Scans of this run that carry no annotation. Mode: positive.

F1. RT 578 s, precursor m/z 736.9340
<pre>
226.9510  100
362.9247  53
430.9106  50
498.9008  25
158.9627  23
566.8830  15
294.9367  13
634.8704  10
702.8676  7
227.9461  6
363.9214  6
362.9806  5
437.1867  4
469.9174  4
568.8836  4
227.9682  4
265.9765  4
431.4223  4
499.9015  4
716.5117  4
364.9066  3
592.4467  3
</pre>

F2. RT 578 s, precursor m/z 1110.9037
<pre>
226.9511  100
430.9105  92
566.8837  48
838.8336  43
498.8965  42
362.9264  40
770.8481  38
702.8602  38
158.9638  31
634.8719  29
974.8010  25
906.8124  19
771.8577  18
647.4814  18
1042.7955  17
703.8575  10
637.3458  9
636.8880  9
975.3085  9
1043.2914  9
906.9598  9
350.3242  8
</pre>

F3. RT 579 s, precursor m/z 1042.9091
<pre>
226.9513  100
430.9138  72
362.9259  43
498.9013  42
566.8857  40
158.9637  25
702.8600  22
906.8250  19
770.8467  18
838.8432  16
634.8768  15
703.8511  10
294.9384  9
431.9294  8
227.9553  8
872.8369  7
432.9203  6
974.8190  6
975.8196  5
666.2590  4
873.3236  4
908.8157  4
</pre>

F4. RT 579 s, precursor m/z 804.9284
<pre>
226.9505  100
430.9126  67
158.9623  43
362.9258  28
498.9024  27
634.8737  24
702.8615  23
566.8994  21
770.8498  18
430.9543  12
294.9365  12
567.8804  10
499.9176  9
801.5793  7
337.1168  6
363.9261  6
646.6391  6
487.8382  6
797.4586  6
155.8730  6
238.1351  6
564.8834  6
</pre>

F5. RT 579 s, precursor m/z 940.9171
<pre>
226.9510  100
362.9261  38
430.9159  33
498.8976  17
158.9624  17
906.8377  16
498.9438  15
566.8890  14
702.8639  11
294.9352  11
498.9363  8
772.8533  8
838.8214  8
129.9909  7
363.9571  7
451.2745  7
804.8513  7
605.8635  7
469.9312  7
495.5945  7
599.0157  7
296.9366  7
</pre>

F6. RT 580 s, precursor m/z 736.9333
<pre>
226.9521  100
362.9267  72
430.9096  60
158.9631  37
498.8991  18
702.8678  17
363.9292  12
308.9669  11
336.9269  10
294.9352  10
733.3796  9
566.8817  8
361.2364  8
454.3127  8
279.1330  8
634.8834  7
228.9539  7
704.9733  7
295.9916  7
486.2846  7
242.1070  7
431.0729  7
</pre>

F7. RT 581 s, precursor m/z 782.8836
<pre>
226.9529  100
442.8694  70
308.8896  32
306.8943  29
158.9686  25
362.9208  24
430.9189  23
294.9391  18
780.4136  18
184.0761  17
580.8420  17
283.0305  17
512.8505  17
592.7253  17
768.4874  16
242.9113  15
128.0778  14
240.9058  14
363.9592  14
514.1142  14
515.6664  14
780.1240  14
</pre>

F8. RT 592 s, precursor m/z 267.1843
<pre>
265.1521  100
94.0658  68
247.1420  65
259.1064  65
225.0199  63
175.8866  62
242.8839  62
97.9862  58
209.9499  58
199.9695  57
249.1520  57
156.9571  56
95.0035  54
133.9693  54
250.0830  54
93.0694  53
126.9570  53
159.1195  52
172.8642  52
239.8502  52
250.0452  48
123.1147  47
</pre>

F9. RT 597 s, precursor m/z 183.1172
<pre>
97.9681  100
113.9632  37
100.9320  27
141.9582  24
128.9409  23
140.9508  19
131.9672  13
75.0202  12
110.9389  12
126.9458  12
94.0697  12
55.0041  12
116.9644  12
125.9642  11
126.9744  11
152.9891  11
110.9537  11
112.9566  11
118.9524  11
180.9305  10
130.9653  9
89.9423  9
</pre>

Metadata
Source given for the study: LapTop
Acquired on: maXis
Study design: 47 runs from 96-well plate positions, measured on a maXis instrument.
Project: LapTop v2
